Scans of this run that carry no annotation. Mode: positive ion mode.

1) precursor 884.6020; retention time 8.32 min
135.011 Th, 2.5; 146.986 Th, 1.7; 184.073 Th, 5.4; 278.242 Th, 1.8; 305.974 Th, 1.9; 365.119 Th, 2.1; 463.362 Th, 2.2; 545.244 Th, 1.7; 581.502 Th, 5.5; 645.485 Th, 2.2; 769.453 Th, 2.2; 828.500 Th, 1.7; 828.569 Th, 2.9; 884.603 Th, 100.0

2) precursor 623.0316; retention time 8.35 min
289.943 Th, 11.1; 331.961 Th, 8.5; 351.964 Th, 14.2; 393.968 Th, 20.3; 413.976 Th, 16.3; 415.976 Th, 13.0; 455.987 Th, 14.3; 475.971 Th, 7.4; 475.999 Th, 15.7; 477.988 Th, 32.8; 540.005 Th, 100.0; 541.020 Th, 7.9; 558.021 Th, 23.0; 623.035 Th, 63.5

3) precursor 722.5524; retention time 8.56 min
184.075 Th, 59.5; 185.075 Th, 4.5; 722.551 Th, 100.0

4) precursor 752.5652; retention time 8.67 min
164.035 Th, 2.1; 184.030 Th, 2.3; 184.072 Th, 43.8; 185.076 Th, 3.2; 207.156 Th, 1.9; 271.203 Th, 2.1; 387.296 Th, 5.9; 388.251 Th, 2.2; 611.547 Th, 2.0; 627.387 Th, 2.2; 748.579 Th, 3.9; 749.549 Th, 7.7; 750.573 Th, 4.5; 752.567 Th, 100.0

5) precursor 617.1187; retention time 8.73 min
225.055 Th, 5.8; 247.176 Th, 5.3; 264.272 Th, 5.7; 265.111 Th, 5.5; 299.055 Th, 8.8; 300.058 Th, 11.4; 301.049 Th, 5.1; 355.068 Th, 5.2; 357.047 Th, 6.7; 413.967 Th, 8.0; 540.044 Th, 6.1; 560.248 Th, 11.1; 615.413 Th, 6.1; 617.118 Th, 100.0

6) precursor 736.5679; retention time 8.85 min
131.091 Th, 5.4; 184.074 Th, 31.1; 239.245 Th, 5.0; 263.236 Th, 4.2; 313.272 Th, 22.8; 328.227 Th, 4.2; 328.264 Th, 4.1; 485.372 Th, 4.6; 573.477 Th, 4.6; 595.467 Th, 4.1; 597.481 Th, 26.1; 598.479 Th, 6.2; 599.509 Th, 5.9; 736.570 Th, 100.0

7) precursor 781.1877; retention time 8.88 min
184.075 Th, 19.6; 185.079 Th, 1.3; 223.063 Th, 1.4; 299.060 Th, 2.3; 300.062 Th, 1.1; 301.056 Th, 1.3; 355.069 Th, 3.5; 356.070 Th, 3.1; 357.067 Th, 3.2; 358.068 Th, 1.1; 359.030 Th, 1.7; 360.027 Th, 1.4; 361.030 Th, 1.5; 781.188 Th, 100.0

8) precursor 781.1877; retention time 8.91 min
167.055 Th, 1.6; 184.075 Th, 52.2; 185.079 Th, 2.5; 223.068 Th, 2.0; 299.061 Th, 3.3; 300.065 Th, 1.6; 301.060 Th, 1.8; 355.069 Th, 3.7; 356.067 Th, 2.1; 357.067 Th, 3.6; 359.034 Th, 1.9; 360.028 Th, 2.1; 361.019 Th, 1.7; 781.186 Th, 100.0

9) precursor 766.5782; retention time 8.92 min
203.179 Th, 1.0; 267.261 Th, 0.6; 269.226 Th, 0.6; 330.278 Th, 0.9; 341.305 Th, 4.5; 342.309 Th, 0.9; 361.267 Th, 0.8; 484.325 Th, 0.8; 604.508 Th, 0.8; 623.508 Th, 0.9; 627.535 Th, 9.7; 628.540 Th, 3.3; 629.514 Th, 0.7; 766.580 Th, 100.0

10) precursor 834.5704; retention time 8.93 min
146.985 Th, 5.9; 167.058 Th, 3.2; 184.074 Th, 39.4; 239.097 Th, 4.7; 299.063 Th, 4.8; 355.075 Th, 3.9; 357.066 Th, 3.2; 359.018 Th, 3.3; 369.332 Th, 4.4; 766.580 Th, 100.0; 767.426 Th, 5.0; 767.484 Th, 3.8; 767.585 Th, 39.3; 768.590 Th, 14.1

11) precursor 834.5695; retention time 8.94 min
146.980 Th, 4.3; 167.060 Th, 7.3; 184.075 Th, 50.9; 239.086 Th, 9.0; 285.018 Th, 4.6; 299.063 Th, 11.5; 355.071 Th, 15.2; 356.072 Th, 8.1; 359.028 Th, 4.6; 418.984 Th, 5.3; 766.430 Th, 8.4; 766.578 Th, 100.0; 767.583 Th, 41.7; 768.591 Th, 11.4

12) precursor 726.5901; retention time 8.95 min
184.073 Th, 36.4; 216.920 Th, 11.0; 252.272 Th, 20.8; 262.254 Th, 7.4; 264.267 Th, 100.0; 265.247 Th, 10.7; 265.275 Th, 15.4; 282.270 Th, 6.6; 542.493 Th, 7.8; 546.526 Th, 18.9; 722.500 Th, 7.0; 722.553 Th, 22.1; 723.556 Th, 56.0; 724.554 Th, 14.9

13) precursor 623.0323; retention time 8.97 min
269.940 Th, 10.3; 331.956 Th, 28.0; 340.354 Th, 15.1; 393.970 Th, 19.9; 415.971 Th, 16.5; 456.002 Th, 12.6; 457.992 Th, 10.1; 475.992 Th, 25.5; 477.935 Th, 10.4; 477.980 Th, 31.2; 540.008 Th, 100.0; 541.017 Th, 14.5; 558.025 Th, 27.9; 623.034 Th, 66.4

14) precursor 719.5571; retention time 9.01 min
142.948 Th, 4.1; 163.152 Th, 4.9; 184.074 Th, 100.0; 264.181 Th, 3.7; 264.257 Th, 3.6; 265.234 Th, 4.1; 265.254 Th, 5.2; 308.296 Th, 3.5; 575.445 Th, 4.1; 576.504 Th, 8.1; 577.514 Th, 29.6; 578.529 Th, 20.6; 579.524 Th, 6.5; 579.566 Th, 3.5

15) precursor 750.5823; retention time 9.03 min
165.000 Th, 1.1; 184.072 Th, 3.9; 185.077 Th, 1.5; 203.064 Th, 2.0; 264.274 Th, 3.5; 265.250 Th, 1.0; 266.293 Th, 1.1; 310.321 Th, 1.2; 310.918 Th, 1.1; 525.328 Th, 1.1; 589.554 Th, 1.1; 612.544 Th, 1.3; 747.546 Th, 1.1; 750.583 Th, 100.0

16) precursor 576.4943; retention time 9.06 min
135.080 Th, 3.5; 169.028 Th, 3.4; 261.151 Th, 4.1; 265.145 Th, 4.4; 268.311 Th, 3.4; 292.157 Th, 4.6; 467.433 Th, 3.4; 516.441 Th, 3.4; 573.378 Th, 4.4; 576.491 Th, 100.0

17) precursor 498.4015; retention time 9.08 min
158.965 Th, 11.3; 174.111 Th, 3.1; 190.097 Th, 7.0; 191.109 Th, 38.4; 192.113 Th, 8.2; 193.057 Th, 2.6; 204.111 Th, 2.9; 220.101 Th, 2.7; 226.952 Th, 2.7; 470.322 Th, 4.4; 470.406 Th, 43.3; 471.364 Th, 2.7; 471.411 Th, 10.9; 498.402 Th, 100.0

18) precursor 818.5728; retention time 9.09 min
120.972 Th, 3.9; 146.983 Th, 3.7; 184.074 Th, 100.0; 185.078 Th, 11.5; 186.077 Th, 5.5; 264.257 Th, 6.4; 294.937 Th, 3.7; 359.014 Th, 5.1; 750.428 Th, 10.6; 750.587 Th, 65.1; 751.442 Th, 3.9; 751.596 Th, 24.8; 752.586 Th, 8.1; 815.514 Th, 6.1

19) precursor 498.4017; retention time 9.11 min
98.986 Th, 4.1; 148.013 Th, 4.1; 176.084 Th, 3.6; 188.113 Th, 3.8; 220.116 Th, 5.8; 226.950 Th, 7.8; 284.827 Th, 3.5; 302.149 Th, 4.3; 413.221 Th, 4.1; 470.400 Th, 11.0; 495.393 Th, 6.3; 498.401 Th, 100.0

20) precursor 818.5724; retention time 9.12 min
167.053 Th, 4.3; 184.074 Th, 100.0; 184.899 Th, 4.3; 185.077 Th, 5.2; 299.057 Th, 5.6; 437.205 Th, 4.2; 636.617 Th, 3.9; 641.507 Th, 12.4; 750.448 Th, 5.1; 750.590 Th, 18.5; 751.513 Th, 5.4; 751.598 Th, 9.4; 814.597 Th, 3.7; 814.632 Th, 7.8

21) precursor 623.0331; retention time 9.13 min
289.945 Th, 11.8; 331.944 Th, 24.3; 352.938 Th, 10.0; 393.965 Th, 25.3; 413.967 Th, 10.7; 455.982 Th, 14.4; 457.985 Th, 9.8; 475.994 Th, 24.1; 477.981 Th, 25.3; 540.002 Th, 100.0; 557.989 Th, 25.3; 558.026 Th, 30.5; 621.503 Th, 9.6; 623.032 Th, 86.3

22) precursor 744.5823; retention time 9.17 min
167.056 Th, 7.9; 184.074 Th, 13.1; 205.188 Th, 5.4; 252.270 Th, 26.4; 263.237 Th, 7.7; 264.198 Th, 5.9; 264.268 Th, 100.0; 265.249 Th, 10.3; 265.279 Th, 10.8; 282.283 Th, 15.4; 359.039 Th, 6.7; 546.530 Th, 14.1; 564.528 Th, 13.0; 603.534 Th, 11.4

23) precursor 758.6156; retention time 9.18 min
184.076 Th, 100.0; 185.080 Th, 6.1; 250.251 Th, 5.3; 252.240 Th, 3.9; 252.271 Th, 12.0; 253.273 Th, 6.2; 264.211 Th, 6.4; 264.271 Th, 53.5; 265.272 Th, 17.2; 282.286 Th, 7.2; 548.528 Th, 3.8; 560.538 Th, 12.0; 561.541 Th, 6.0; 578.546 Th, 7.6

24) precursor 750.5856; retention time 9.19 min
146.986 Th, 14.4; 168.055 Th, 5.9; 184.074 Th, 29.0; 203.030 Th, 8.0; 252.887 Th, 5.5; 264.250 Th, 12.7; 266.260 Th, 6.7; 299.104 Th, 6.0; 315.192 Th, 5.9; 361.261 Th, 9.4; 611.542 Th, 5.6; 750.589 Th, 100.0

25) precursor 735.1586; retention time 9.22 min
162.907 Th, 2.9; 184.074 Th, 23.3; 184.891 Th, 3.8; 185.080 Th, 4.4; 226.950 Th, 4.3; 232.913 Th, 5.0; 300.894 Th, 2.7; 313.255 Th, 5.1; 351.306 Th, 2.8; 354.256 Th, 2.7; 356.058 Th, 2.7; 733.246 Th, 3.1; 733.559 Th, 3.0; 735.166 Th, 100.0

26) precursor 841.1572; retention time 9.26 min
184.043 Th, 12.2; 184.075 Th, 48.1; 185.086 Th, 9.6; 359.045 Th, 5.6; 365.024 Th, 5.7; 778.597 Th, 10.5; 779.511 Th, 5.9; 812.459 Th, 5.4; 838.208 Th, 5.3; 838.482 Th, 6.3; 838.642 Th, 14.7; 839.180 Th, 9.8; 839.653 Th, 12.0; 841.156 Th, 100.0

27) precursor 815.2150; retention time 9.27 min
167.057 Th, 66.8; 184.075 Th, 46.5; 225.045 Th, 32.5; 239.095 Th, 79.3; 240.099 Th, 22.2; 285.010 Th, 36.7; 299.060 Th, 98.0; 355.069 Th, 100.0; 356.067 Th, 44.8; 357.058 Th, 22.3; 357.074 Th, 21.5; 359.030 Th, 47.6; 415.036 Th, 18.6; 812.532 Th, 18.9

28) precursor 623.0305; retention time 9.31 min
125.997 Th, 15.1; 281.139 Th, 11.0; 289.924 Th, 11.2; 331.946 Th, 17.2; 349.965 Th, 11.2; 413.970 Th, 13.8; 415.969 Th, 17.2; 455.989 Th, 13.7; 475.991 Th, 18.8; 477.987 Th, 28.6; 540.003 Th, 100.0; 541.015 Th, 15.8; 558.015 Th, 33.3; 623.024 Th, 64.1

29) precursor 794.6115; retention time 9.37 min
120.967 Th, 0.8; 164.012 Th, 1.0; 184.075 Th, 0.6; 264.250 Th, 0.5; 264.276 Th, 0.7; 484.319 Th, 1.2; 560.486 Th, 1.6; 561.498 Th, 0.8; 614.543 Th, 0.6; 628.552 Th, 0.7; 632.536 Th, 1.1; 633.528 Th, 0.6; 650.514 Th, 1.2; 794.609 Th, 100.0

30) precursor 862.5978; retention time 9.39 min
158.971 Th, 2.2; 794.468 Th, 6.6; 794.611 Th, 100.0; 795.452 Th, 2.7; 795.616 Th, 51.8; 796.532 Th, 3.6; 796.601 Th, 13.2; 816.603 Th, 2.3; 858.188 Th, 2.2; 859.207 Th, 6.9; 860.201 Th, 7.0

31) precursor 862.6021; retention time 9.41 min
794.360 Th, 2.2; 794.453 Th, 5.3; 794.613 Th, 100.0; 795.401 Th, 2.3; 795.614 Th, 52.9; 796.545 Th, 5.7; 796.624 Th, 16.2; 797.596 Th, 3.4; 816.597 Th, 4.4; 859.197 Th, 4.5; 860.208 Th, 4.5

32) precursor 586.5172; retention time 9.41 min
584.464 Th, 5.5; 586.519 Th, 100.0

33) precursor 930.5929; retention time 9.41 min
140.075 Th, 3.0; 206.020 Th, 2.9; 220.036 Th, 3.9; 267.279 Th, 3.3; 341.300 Th, 5.2; 342.312 Th, 3.5; 627.530 Th, 10.0; 628.533 Th, 10.4; 794.293 Th, 2.6; 794.614 Th, 100.0; 795.615 Th, 37.6; 796.573 Th, 5.0; 796.618 Th, 12.7; 797.635 Th, 3.3

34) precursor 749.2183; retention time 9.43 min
167.068 Th, 9.7; 225.050 Th, 16.4; 226.046 Th, 6.4; 299.061 Th, 7.7; 300.068 Th, 7.6; 356.060 Th, 11.1; 357.068 Th, 8.8; 359.026 Th, 13.2; 360.033 Th, 17.7; 361.008 Th, 7.3; 361.033 Th, 11.8; 372.088 Th, 6.5; 373.082 Th, 9.7; 749.221 Th, 100.0

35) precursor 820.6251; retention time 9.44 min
184.040 Th, 3.0; 184.076 Th, 13.5; 225.049 Th, 2.9; 264.268 Th, 11.6; 301.054 Th, 3.4; 355.057 Th, 3.3; 409.222 Th, 3.4; 525.227 Th, 3.2; 626.548 Th, 4.0; 626.598 Th, 3.2; 639.464 Th, 3.1; 749.198 Th, 3.4; 817.604 Th, 3.3; 820.628 Th, 100.0

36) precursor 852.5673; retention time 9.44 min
167.063 Th, 8.4; 225.040 Th, 5.6; 299.061 Th, 17.7; 355.066 Th, 21.7; 356.073 Th, 17.2; 357.075 Th, 6.9; 359.030 Th, 11.3; 794.390 Th, 5.9; 794.456 Th, 16.0; 794.539 Th, 25.3; 794.614 Th, 100.0; 795.582 Th, 26.0; 795.626 Th, 57.2; 796.617 Th, 12.4

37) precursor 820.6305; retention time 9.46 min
225.047 Th, 4.9; 241.100 Th, 6.5; 250.263 Th, 4.4; 252.239 Th, 5.2; 252.273 Th, 5.0; 253.276 Th, 4.0; 264.268 Th, 17.9; 282.275 Th, 5.8; 318.303 Th, 4.2; 484.332 Th, 4.9; 540.415 Th, 4.6; 626.571 Th, 7.1; 641.511 Th, 4.4; 820.626 Th, 100.0

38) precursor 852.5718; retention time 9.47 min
184.075 Th, 5.9; 223.028 Th, 5.7; 239.094 Th, 7.2; 299.042 Th, 5.9; 355.052 Th, 9.8; 359.019 Th, 6.5; 429.089 Th, 6.2; 794.496 Th, 16.7; 794.613 Th, 100.0; 795.461 Th, 8.4; 795.608 Th, 47.4; 796.615 Th, 12.0; 848.653 Th, 10.7; 849.657 Th, 7.3

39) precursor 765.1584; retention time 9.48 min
223.062 Th, 7.4; 224.065 Th, 7.7; 225.039 Th, 4.2; 285.009 Th, 3.3; 286.005 Th, 2.9; 299.064 Th, 8.1; 300.050 Th, 3.5; 301.058 Th, 3.6; 355.069 Th, 6.4; 356.073 Th, 3.9; 357.069 Th, 9.0; 623.463 Th, 3.5; 762.498 Th, 3.0; 765.155 Th, 100.0

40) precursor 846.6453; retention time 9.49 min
184.074 Th, 9.2; 265.141 Th, 6.6; 355.029 Th, 4.7; 355.075 Th, 9.2; 385.286 Th, 5.9; 560.391 Th, 4.8; 605.488 Th, 4.5; 778.623 Th, 5.7; 780.545 Th, 7.1; 780.612 Th, 6.0; 790.442 Th, 5.3; 843.516 Th, 5.4; 846.640 Th, 100.0

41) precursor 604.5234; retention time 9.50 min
152.050 Th, 4.2; 233.062 Th, 4.5; 406.267 Th, 5.8; 544.300 Th, 4.4; 601.472 Th, 4.7; 601.500 Th, 5.6; 602.482 Th, 7.1; 602.589 Th, 5.0; 604.525 Th, 100.0

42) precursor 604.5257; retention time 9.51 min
133.085 Th, 4.1; 181.058 Th, 3.5; 225.903 Th, 3.5; 262.144 Th, 7.0; 322.285 Th, 5.9; 505.439 Th, 3.5; 563.274 Th, 4.5; 563.373 Th, 3.6; 600.255 Th, 4.3; 601.471 Th, 5.7; 601.532 Th, 5.6; 602.422 Th, 3.9; 602.520 Th, 3.6; 604.523 Th, 100.0

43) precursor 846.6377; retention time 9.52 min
146.982 Th, 7.5; 158.968 Th, 12.2; 236.028 Th, 13.2; 280.191 Th, 6.0; 351.190 Th, 5.5; 355.066 Th, 7.3; 371.139 Th, 9.5; 778.598 Th, 18.2; 779.619 Th, 10.9; 780.626 Th, 9.3; 781.504 Th, 6.6; 846.645 Th, 100.0

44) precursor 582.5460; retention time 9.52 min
142.941 Th, 3.8; 164.924 Th, 4.8; 247.235 Th, 3.0; 252.270 Th, 34.1; 253.271 Th, 6.0; 264.195 Th, 2.8; 264.266 Th, 100.0; 265.271 Th, 18.8; 266.267 Th, 5.6; 282.226 Th, 3.2; 282.279 Th, 16.7; 283.259 Th, 2.9; 300.291 Th, 6.0; 511.376 Th, 3.0

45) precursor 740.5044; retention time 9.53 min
120.971 Th, 12.1; 158.967 Th, 5.7; 164.012 Th, 20.6; 577.505 Th, 9.3; 578.518 Th, 7.3; 599.499 Th, 7.2; 604.295 Th, 7.2; 604.528 Th, 100.0; 605.532 Th, 44.9; 606.539 Th, 15.1; 607.561 Th, 6.8; 672.513 Th, 6.1; 672.606 Th, 28.4; 673.628 Th, 22.2

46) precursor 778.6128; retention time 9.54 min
146.988 Th, 6.6; 184.072 Th, 42.7; 203.054 Th, 3.7; 227.950 Th, 3.3; 264.261 Th, 6.2; 265.270 Th, 5.2; 266.262 Th, 7.5; 282.291 Th, 3.3; 345.273 Th, 5.2; 385.278 Th, 4.0; 497.191 Th, 3.3; 523.313 Th, 3.4; 721.487 Th, 3.6; 778.616 Th, 100.0

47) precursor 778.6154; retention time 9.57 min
125.003 Th, 1.8; 146.984 Th, 3.6; 184.075 Th, 18.4; 185.080 Th, 3.1; 203.044 Th, 1.9; 264.246 Th, 3.3; 264.266 Th, 3.4; 265.274 Th, 1.8; 299.069 Th, 1.8; 385.265 Th, 2.4; 528.483 Th, 2.3; 587.530 Th, 2.0; 723.482 Th, 2.1; 778.615 Th, 100.0

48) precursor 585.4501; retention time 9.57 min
156.098 Th, 3.9; 226.948 Th, 3.8; 243.945 Th, 3.8; 252.263 Th, 16.7; 253.273 Th, 7.5; 257.153 Th, 6.1; 264.266 Th, 30.3; 265.254 Th, 12.0; 282.276 Th, 10.5; 307.234 Th, 3.9; 529.391 Th, 15.9; 585.444 Th, 100.0

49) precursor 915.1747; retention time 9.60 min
125.142 Th, 7.1; 216.931 Th, 7.3; 226.936 Th, 8.5; 264.263 Th, 7.7; 299.057 Th, 8.5; 778.522 Th, 7.5; 778.620 Th, 46.6; 779.613 Th, 38.7; 780.602 Th, 8.5; 780.651 Th, 12.0; 846.551 Th, 7.5; 846.622 Th, 18.5; 847.613 Th, 12.3; 915.175 Th, 100.0

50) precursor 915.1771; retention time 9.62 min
165.018 Th, 4.1; 216.923 Th, 9.8; 264.275 Th, 4.9; 417.042 Th, 5.3; 687.373 Th, 4.3; 778.535 Th, 4.1; 778.621 Th, 33.7; 779.602 Th, 10.9; 846.544 Th, 4.3; 846.645 Th, 7.9; 847.657 Th, 4.0; 848.666 Th, 9.8; 915.178 Th, 100.0

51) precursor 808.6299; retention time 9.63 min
158.975 Th, 4.3; 184.029 Th, 3.5; 184.073 Th, 34.9; 185.993 Th, 3.7; 223.063 Th, 3.5; 264.268 Th, 11.7; 282.268 Th, 3.7; 672.557 Th, 3.3; 672.619 Th, 9.4; 673.631 Th, 4.6; 804.639 Th, 4.1; 805.557 Th, 4.7; 805.623 Th, 4.0; 808.624 Th, 100.0

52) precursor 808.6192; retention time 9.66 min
167.979 Th, 1.2; 184.071 Th, 10.7; 185.991 Th, 2.6; 264.274 Th, 3.1; 355.079 Th, 1.1; 415.216 Th, 1.4; 484.318 Th, 1.1; 621.481 Th, 1.6; 672.627 Th, 3.2; 673.628 Th, 2.1; 804.542 Th, 1.4; 804.625 Th, 1.5; 805.621 Th, 1.3; 808.624 Th, 100.0

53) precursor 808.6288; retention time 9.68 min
184.075 Th, 4.5; 185.993 Th, 1.0; 236.033 Th, 0.6; 264.269 Th, 3.0; 622.496 Th, 0.9; 646.554 Th, 0.8; 672.572 Th, 0.7; 672.628 Th, 0.7; 673.586 Th, 0.6; 673.631 Th, 0.9; 747.510 Th, 0.7; 805.645 Th, 0.8; 806.562 Th, 0.8; 808.627 Th, 100.0

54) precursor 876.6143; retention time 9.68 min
135.012 Th, 2.4; 146.984 Th, 3.1; 158.966 Th, 3.9; 226.949 Th, 4.8; 808.343 Th, 2.5; 808.470 Th, 7.3; 808.628 Th, 100.0; 809.495 Th, 6.0; 809.628 Th, 54.5; 810.542 Th, 2.5; 810.633 Th, 22.4; 811.550 Th, 2.7; 811.633 Th, 5.1; 830.591 Th, 4.2

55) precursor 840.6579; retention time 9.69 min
146.984 Th, 1.7; 184.073 Th, 5.6; 226.957 Th, 3.1; 227.961 Th, 1.3; 262.077 Th, 1.2; 398.236 Th, 1.2; 502.339 Th, 1.3; 639.471 Th, 1.8; 654.613 Th, 1.4; 678.596 Th, 1.5; 779.621 Th, 1.8; 837.651 Th, 1.4; 838.207 Th, 1.5; 840.657 Th, 100.0

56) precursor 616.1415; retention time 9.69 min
167.059 Th, 22.2; 239.098 Th, 14.3; 240.094 Th, 16.2; 241.097 Th, 15.8; 286.008 Th, 10.3; 287.010 Th, 14.3; 288.011 Th, 8.8; 300.061 Th, 14.1; 301.058 Th, 19.4; 356.076 Th, 10.1; 357.068 Th, 18.0; 358.071 Th, 25.1; 359.070 Th, 10.4; 616.138 Th, 100.0

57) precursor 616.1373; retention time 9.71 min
167.058 Th, 25.8; 239.095 Th, 26.2; 240.097 Th, 23.2; 241.097 Th, 30.0; 285.014 Th, 15.0; 287.006 Th, 24.0; 300.062 Th, 14.9; 301.060 Th, 22.9; 355.068 Th, 15.0; 356.076 Th, 18.4; 357.064 Th, 31.1; 358.067 Th, 18.0; 359.070 Th, 17.3; 616.140 Th, 100.0

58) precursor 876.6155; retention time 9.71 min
158.970 Th, 2.1; 808.426 Th, 5.5; 808.628 Th, 100.0; 809.424 Th, 2.9; 809.466 Th, 6.0; 809.628 Th, 59.9; 810.488 Th, 2.5; 810.628 Th, 14.2; 811.615 Th, 2.9; 812.507 Th, 2.4; 830.587 Th, 3.4; 831.605 Th, 3.4

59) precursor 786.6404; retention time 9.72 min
120.966 Th, 7.9; 164.011 Th, 10.7; 184.075 Th, 17.1; 185.077 Th, 5.6; 250.251 Th, 7.6; 252.269 Th, 30.6; 264.267 Th, 100.0; 265.271 Th, 19.1; 282.275 Th, 13.9; 588.574 Th, 23.7; 589.573 Th, 13.4; 590.586 Th, 7.7; 606.579 Th, 15.4; 645.464 Th, 10.0

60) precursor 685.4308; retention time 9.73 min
685.430 Th, 100.0

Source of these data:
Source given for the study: animalia
MS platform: maXis
Preparation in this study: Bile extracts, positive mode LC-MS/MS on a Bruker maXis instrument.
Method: positive mode LC-MS/MS, maXis
Material: bile
Dataset: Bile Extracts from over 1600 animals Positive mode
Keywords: Bile Acids, Animals, Bile Salts
Accession: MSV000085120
